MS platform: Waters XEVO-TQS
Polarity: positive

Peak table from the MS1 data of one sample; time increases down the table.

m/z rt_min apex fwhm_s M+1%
435.606 6.70 2.6e7 8 -
435.543 6.70 2.6e7 8 -
290.437 6.70 2.5e7 8 -
275.126 6.70 2.5e7 12 -
114.331 6.70 2.5e7 28 -
140.542 6.70 2.5e7 10 -
275.000 6.70 2.5e7 12 -
274.811 6.70 2.5e7 12 -
84.906 6.70 2.5e7 26 -
283.254 6.70 2.5e7 22 -
290.500 6.70 2.4e7 12 -
274.748 6.70 2.4e7 12 -
140.479 6.70 2.3e7 10 -
84.528 6.70 2.3e7 26 -
394.336 6.70 2.2e7 22 -
411.033 6.70 2.2e7 14 -
140.416 6.70 2.1e7 10 -
410.781 6.70 2.1e7 14 -
274.622 6.70 2.1e7 12 -
150.308 6.70 2.0e7 12 -
410.970 6.70 2.0e7 16 -
411.096 6.70 1.9e7 14 -
410.718 6.70 1.9e7 16 74
274.559 6.70 1.9e7 10 -
410.907 6.70 1.9e7 16 -
410.844 6.70 1.8e7 16 -
410.655 6.70 1.8e7 16 82
204.117 6.70 1.8e7 16 -
410.592 6.70 1.7e7 16 -
410.466 6.70 1.6e7 12 -
450.854 6.70 1.6e7 8 -
85.221 6.70 1.6e7 24 -
410.529 6.70 1.5e7 16 -
71.864 6.74 4.6e7 26 -
72.053 6.74 4.5e7 26 -
71.801 6.74 4.5e7 26 -
71.738 6.74 4.4e7 26 -
451.232 6.74 4.3e7 10 -
71.927 6.74 4.2e7 26 -
71.675 6.74 4.2e7 26 -
